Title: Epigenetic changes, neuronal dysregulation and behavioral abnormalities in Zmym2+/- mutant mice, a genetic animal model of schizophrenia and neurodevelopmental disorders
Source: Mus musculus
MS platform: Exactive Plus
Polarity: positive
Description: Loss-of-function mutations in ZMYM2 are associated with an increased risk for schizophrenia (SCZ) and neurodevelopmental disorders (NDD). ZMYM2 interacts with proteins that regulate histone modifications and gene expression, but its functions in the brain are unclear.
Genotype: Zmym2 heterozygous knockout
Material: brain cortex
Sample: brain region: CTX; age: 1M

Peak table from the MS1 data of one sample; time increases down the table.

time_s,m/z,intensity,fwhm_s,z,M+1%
281,385.274,9.3e4,3,-,-
281,485.290,9.2e4,3,1,41
282,358.332,1.7e5,4,1,28
282,311.295,2.9e5,4,1,24
282,528.300,2.4e5,3,-,-
282,270.280,1.0e5,3,-,-
282,236.084,8.1e4,10,-,-
282,329.269,8.1e4,5,-,-
282,236.062,7.9e4,3,-,-
282,524.275,1.8e5,3,1,30
283,428.374,7.6e4,9,-,-
283,316.285,4.5e5,4,-,-
283,269.248,2.5e5,7,-,-
283,339.290,1.6e5,6,-,-
283,546.258,1.1e5,3,-,-
283,273.258,1.5e5,3,1,28
283,331.261,1.5e5,3,-,-
283,440.374,1.2e5,6,-,-
283,395.316,1.0e5,7,-,-
284,309.240,1.4e5,6,-,-
284,307.261,1.2e5,6,-,-
284,298.274,7.8e4,5,-,-
284,317.288,8.4e4,4,-,-
284,350.303,4.7e5,4,1,24
284,456.369,1.6e5,23,1,35
284,314.269,9.9e4,4,-,-
284,229.216,2.0e5,3,-,-
285,334.295,6.1e5,3,1,23
285,328.321,5.4e5,3,1,25
285,310.310,1.6e5,3,1,21
285,342.212,2.1e5,4,-,-
285,410.213,1.9e5,3,-,-
285,267.268,1.0e5,5,-,-
285,439.342,8.5e4,16,-,-
285,393.222,8.3e4,3,-,-
285,283.311,2.7e5,3,1,23
286,686.440,8.6e4,1,1,31
286,520.341,4.3e5,3,1,31
286,362.211,1.1e5,3,1,31
286,250.086,2.9e5,3,-,-
286,393.253,1.3e5,3,1,36
286,379.238,7.4e5,3,1,26
286,384.194,1.8e5,3,1,32
286,265.253,1.5e5,6,-,-
286,257.190,8.4e4,4,-,-
286,764.516,7.6e4,5,-,-
287,283.263,3.8e5,6,1,21
287,323.256,1.9e5,5,-,-
287,384.260,1.5e5,8,-,-
287,342.337,9.6e4,3,-,-
287,395.277,1.0e5,4,-,-
288,253.214,1.6e5,4,-,-
288,402.322,9.0e4,7,-,-
288,275.087,2.4e5,3,-,-
288,331.149,1.0e5,3,-,-
288,302.938,9.9e4,106,-,-
288,423.309,9.0e4,5,-,-
288,389.215,7.8e4,6,-,-
288,676.464,1.6e5,3,1,48
288,340.285,1.5e5,6,-,-
288,367.284,8.8e4,8,-,-
288,518.322,5.2e5,3,1,27
288,720.490,1.2e5,3,1,39
288,736.521,1.1e5,4,-,-
288,370.368,9.7e4,5,-,-
288,467.279,8.9e4,5,-,-
288,471.272,8.8e4,19,-,-
288,360.347,7.7e4,3,-,-
289,632.437,2.2e5,3,1,47
289,692.495,1.8e5,6,1,47
289,344.316,1.6e5,7,1,23
289,292.284,1.3e5,3,-,-
289,313.177,9.3e4,2,-,-
289,603.300,8.6e4,2,-,-
289,732.547,8.2e4,3,1,40
289,384.311,6.7e5,7,1,25
289,275.258,6.2e5,3,1,17
289,337.201,4.7e5,3,1,21
289,604.443,3.8e5,6,1,34
289,523.246,3.1e5,3,1,27
289,648.469,2.4e5,6,1,49
289,644.495,2.1e5,3,1,34
289,688.521,1.4e5,3,1,43
289,457.400,1.4e5,3,-,-
289,288.922,8.2e4,53,-,-
289,319.284,7.5e5,3,1,18
289,516.390,6.4e5,7,1,34
289,556.442,5.8e5,3,1,35
289,363.310,5.3e5,3,1,20
289,600.468,3.5e5,3,1,39
289,588.411,3.0e5,3,1,41
289,584.395,1.6e5,3,1,49
289,454.293,1.3e5,3,-,-
289,558.380,1.3e5,3,1,40
289,351.180,1.1e5,2,-,-
289,530.348,9.3e4,3,-,-
289,524.299,8.1e4,3,-,-
289,336.311,6.2e5,3,1,20
289,402.394,3.1e5,3,1,26
289,407.337,1.5e5,4,-,-
289,385.295,8.4e4,6,-,-
290,560.416,4.4e5,7,1,39
290,554.288,1.2e5,3,1,32
290,411.172,8.8e4,3,-,-
290,528.311,8.4e4,3,-,-
290,314.277,8.2e4,6,-,-
290,312.363,6.2e5,3,1,24
290,544.384,4.3e5,3,1,27
290,327.290,3.9e5,6,1,26
290,355.285,2.1e5,4,-,-
290,411.311,1.9e5,7,-,-
290,377.266,1.2e5,2,-,-
290,337.274,1.1e5,4,-,-
290,306.300,7.8e4,5,-,-
290,451.363,7.7e4,3,-,-
290,305.248,7.5e4,5,-,-
290,367.246,3.1e5,6,-,-
290,327.253,2.5e5,5,1,30
290,335.256,1.6e5,17,-,-
290,501.362,1.4e5,3,-,-
290,295.264,1.2e5,13,-,-
290,386.327,1.3e5,4,-,-
290,270.978,7.6e4,60,-,-
291,456.332,5.0e5,4,1,37
291,500.359,4.7e5,4,-,-
291,455.336,8.3e4,5,-,-
292,399.358,7.2e5,3,1,26
292,351.290,2.0e5,4,1,31
292,242.248,1.5e5,4,-,-
292,333.279,1.1e5,4,1,30
292,369.300,3.7e5,5,-,-
292,286.274,1.3e5,6,-,-
292,412.306,3.4e5,3,1,28
292,421.341,3.0e5,3,1,22
292,370.332,1.7e5,4,1,19
293,358.241,4.5e5,3,1,21
293,353.305,2.0e5,4,1,24
293,385.178,1.5e5,3,1,26
293,546.356,1.1e5,3,1,55
293,488.326,1.2e5,3,-,-
293,363.197,1.7e5,3,1,28
293,399.311,9.0e4,5,-,-
294,340.321,9.7e4,3,1,26
294,236.059,9.4e4,36,-,-
294,298.347,9.2e4,3,-,-
295,309.240,1.4e5,4,-,-
295,532.352,1.2e5,3,-,-
295,352.321,4.8e5,3,1,23
295,269.248,3.1e5,4,1,18
295,374.303,2.1e5,4,-,-
296,688.278,8.0e4,3,-,-
296,414.358,2.4e5,5,1,25
296,586.310,2.4e5,3,1,25
296,237.221,1.8e5,5,-,-
296,534.297,1.7e5,3,1,30
296,255.232,2.7e5,5,1,27
296,272.259,1.5e5,5,-,-
296,324.290,1.4e5,3,-,-
296,603.300,4.5e5,3,1,27
296,580.293,8.2e4,3,-,-
297,277.214,1.3e5,4,-,-
297,434.312,1.3e5,3,-,-
297,300.290,3.4e5,4,-,-
297,476.275,1.5e5,3,1,24
297,322.272,1.3e5,3,-,-
298,369.384,6.6e5,3,1,28
298,343.285,1.7e5,3,1,25
298,357.300,1.6e5,4,1,37
298,372.290,8.2e4,3,1,37
298,498.257,7.5e4,3,-,-
298,346.296,2.0e5,3,1,23
298,301.294,7.6e4,3,-,-
298,351.251,3.4e5,5,1,22
298,528.309,8.3e4,3,1,34
299,464.359,3.1e5,3,1,29
299,344.352,2.8e5,4,1,24
299,315.253,2.2e5,3,1,21
299,329.269,1.6e5,10,-,-
299,402.216,8.8e4,9,-,-
299,395.277,8.0e4,3,-,-
299,384.384,1.1e5,6,1,26
299,270.315,1.6e5,3,1,18
299,280.264,1.3e5,9,-,-
299,544.338,4.1e5,3,1,32
299,546.357,1.6e5,4,1,39
299,348.290,7.6e4,3,-,-
300,360.311,7.8e4,9,-,-
301,480.309,7.0e5,3,1,25
301,430.390,5.0e5,3,1,28
301,400.379,2.6e5,5,1,29
301,344.316,1.7e5,6,1,22
301,366.298,1.5e5,3,1,29
301,502.291,9.1e4,3,-,-
301,425.288,6.0e5,3,1,29
301,461.359,5.0e5,3,-,-
301,348.311,1.0e5,4,1,33
301,299.258,6.2e5,3,1,22
301,434.348,2.9e5,3,-,-
301,702.537,9.0e4,6,-,-
301,450.322,3.0e5,10,1,32
301,433.295,2.8e5,13,-,-
301,355.225,2.4e5,3,1,21
301,334.295,1.5e5,3,-,-
301,223.064,1.3e5,4,-,-
302,552.334,3.9e5,3,1,34
302,425.266,3.4e5,3,1,31
302,462.362,1.3e5,3,-,-
302,234.951,8.4e4,84,-,-
302,658.511,1.3e5,6,1,37
302,455.277,1.1e5,17,-,-
302,490.338,8.6e4,3,-,-
303,376.319,1.5e5,5,-,-
303,434.299,8.4e4,11,-,-
303,236.084,8.3e4,24,-,-
303,571.462,7.7e4,7,-,-
303,614.484,1.6e5,7,1,34
303,443.244,1.3e5,4,-,-
303,336.326,1.8e5,4,-,-
303,438.289,1.3e5,3,-,-
303,311.295,9.9e4,8,-,-
304,367.321,1.1e5,6,-,-
304,338.342,9.7e4,4,-,-
304,396.310,8.4e4,3,-,-
304,379.284,2.4e5,3,-,-
304,417.241,9.0e4,3,-,-
304,416.338,9.9e4,8,-,-
304,372.348,1.2e5,4,1,29
305,330.300,1.4e5,11,-,-
305,374.363,6.2e5,3,1,26
305,510.356,4.2e5,3,1,28
305,358.332,1.2e5,7,1,22
306,322.272,4.9e5,4,1,22
306,372.384,1.1e5,8,-,-
306,349.271,1.9e5,6,1,23
306,487.304,1.2e5,10,1,33
306,309.279,1.1e5,7,-,-
306,526.432,4.5e5,7,1,32
306,341.305,3.7e5,7,-,-
306,400.343,1.8e5,4,-,-
306,388.394,1.0e5,3,1,32
307,482.406,7.2e5,7,1,26
307,311.256,3.2e5,4,1,20
307,289.274,2.8e5,3,1,18
307,333.300,2.6e5,4,1,20
307,327.290,2.5e5,6,-,-
307,570.458,2.5e5,8,-,-
307,369.300,1.9e5,5,1,21
307,388.343,1.7e5,3,1,26
307,572.372,1.7e5,3,1,41
307,351.290,1.2e5,5,-,-
307,403.128,9.4e4,3,1,30
307,386.326,9.3e4,4,-,-
307,394.353,5.1e5,7,1,26
307,350.327,3.7e5,7,1,18
307,377.327,2.0e5,4,1,18
307,355.070,9.5e4,3,-,-
307,629.316,9.0e4,3,1,41
307,383.316,4.8e5,4,1,28
307,520.422,9.6e4,3,1,46
307,347.295,9.6e4,4,-,-
307,468.406,9.3e4,16,1,42
307,432.369,3.2e5,3,1,33
307,476.395,2.0e5,3,1,31
307,377.267,1.2e5,4,-,-
307,348.275,9.2e4,5,-,-
307,502.291,7.7e4,3,-,-
307,552.307,7.6e4,3,-,-
308,480.309,6.7e5,3,1,27
308,365.305,2.4e5,4,1,32
308,405.298,1.9e5,4,1,24
308,530.325,5.9e5,3,1,35
308,413.267,1.9e5,156,-,-
309,491.329,3.6e5,3,1,31
309,469.346,9.2e4,3,-,-
309,342.309,8.1e4,7,-,-
309,287.306,7.9e4,3,-,-
309,435.310,1.1e5,13,-,-
310,354.337,1.4e5,4,1,23
310,297.083,2.6e5,3,-,-
310,494.173,9.7e4,3,1,35
310,463.131,5.9e5,3,1,39
310,480.158,3.3e5,3,1,39
310,445.121,2.5e5,3,1,35
311,223.064,2.2e5,3,-,-
312,427.304,1.3e5,4,1,22
313,270.279,1.8e5,3,1,21
313,617.316,1.1e5,3,-,-
313,683.545,4.4e5,2,1,39
313,362.327,1.8e5,3,1,23
313,457.293,1.5e5,12,-,-
313,568.355,1.0e5,3,-,-
313,349.238,2.2e5,7,1,21
313,679.419,9.5e4,3,1,46
313,371.220,9.2e4,5,-,-
314,325.274,1.1e5,5,-,-
314,360.311,2.7e5,4,1,21
314,365.267,2.5e5,4,1,20
314,343.285,1.8e5,5,-,-
315,480.346,1.2e5,6,-,-
315,357.300,2.2e5,5,1,21
315,339.289,1.0e5,5,-,-
315,311.256,2.9e5,2,1,17
315,347.316,1.2e5,3,-,-
315,335.293,8.8e4,3,-,-
316,337.272,5.4e5,3,1,20
316,329.194,1.2e5,3,-,-
316,346.332,1.1e5,3,-,-
316,364.343,7.7e4,3,-,-
317,438.298,7.3e5,4,1,26
317,623.317,7.7e4,1,-,-
317,385.346,3.6e5,1,1,36
317,367.336,3.2e5,2,1,32
317,523.221,2.0e5,2,-,-
317,604.532,1.9e5,1,-,-
317,432.226,1.8e5,1,-,-
317,485.403,9.1e4,5,-,-
317,460.280,8.3e4,2,-,-
317,383.330,8.3e4,2,-,-
317,556.423,8.2e4,3,-,-
317,326.306,4.1e5,3,1,19
317,497.239,1.7e5,1,-,-
317,500.395,1.1e5,7,-,-
317,596.489,9.8e4,4,-,-
317,624.484,8.2e4,2,-,-
318,548.371,3.1e5,3,1,51
318,465.280,2.6e5,2,-,-
318,542.442,2.0e5,1,-,-
318,441.357,1.9e5,2,-,-
318,393.337,1.3e5,1,-,-
318,374.307,6.4e5,5,-,-
318,583.324,2.1e5,2,-,-
318,582.474,1.5e5,10,-,-
318,668.347,4.1e5,2,-,-
318,442.389,2.4e5,2,-,-
318,746.518,7.2e5,3,-,-
318,768.521,3.7e5,2,-,-
318,270.279,2.6e5,3,-,-
319,685.577,4.9e5,3,-,-
319,990.569,4.5e5,2,-,-
319,690.533,4.2e5,2,-,-
319,484.400,3.7e5,6,-,-
319,411.225,2.5e5,2,-,-
319,759.530,6.4e5,3,-,-
319,289.274,3.8e5,3,-,-
319,483.224,3.6e5,3,-,-
319,314.258,6.6e5,3,-,-
319,439.248,3.9e5,7,-,-
320,526.315,5.7e5,3,-,-
320,989.564,5.3e5,4,-,-
320,354.337,3.9e5,2,-,-
320,847.482,3.4e5,2,-,-
320,259.254,2.1e5,4,-,-
320,668.348,3.5e5,3,-,-
320,283.264,2.9e5,3,-,-
320,388.323,2.0e5,3,-,-
321,356.353,2.7e5,3,-,-
321,381.336,4.9e5,1,-,-
321,465.280,2.7e5,3,-,-
321,598.468,1.9e5,3,-,-
321,338.342,5.1e5,3,-,-
321,344.317,3.0e5,3,-,-
321,695.358,2.2e5,2,-,-
322,432.227,2.7e5,4,-,-
322,340.394,3.9e5,3,-,-
322,422.257,2.4e5,3,-,-
322,458.385,1.6e5,11,-,-
322,498.416,3.1e5,18,-,-
322,484.400,3.1e5,5,-,-
322,483.224,2.6e5,3,-,-
322,628.501,1.9e5,3,-,-
322,505.206,1.2e5,2,-,-
322,269.211,1.1e5,5,-,-
322,241.216,1.0e5,5,-,-
322,370.295,9.8e4,33,-,-
322,768.522,1.6e5,2,-,-
322,304.262,1.4e5,2,-,-
322,331.323,1.1e5,1,-,-
322,489.356,1.0e5,4,-,-
323,372.348,2.0e5,2,-,-
323,500.215,1.5e5,3,-,-
323,285.243,1.3e5,3,-,-
323,456.368,1.2e5,2,-,-
323,654.495,9.8e4,2,-,-
323,355.321,4.6e5,4,1,26
323,341.306,3.5e5,7,1,31
323,363.288,3.0e5,3,-,-
323,523.222,2.8e5,5,-,-
323,355.284,2.1e5,3,-,-
323,395.278,1.7e5,5,-,-
323,554.442,1.7e5,8,-,-
323,517.205,1.4e5,2,-,-
323,325.310,1.0e5,3,-,-
323,682.526,8.2e4,4,-,-
323,568.458,1.9e5,11,-,-
323,500.395,1.6e5,5,-,-
323,343.296,1.5e5,35,-,-
323,405.298,1.4e5,5,-,-
323,476.358,1.4e5,4,-,-
323,323.294,1.3e5,7,-,-
323,400.343,1.3e5,3,-,-
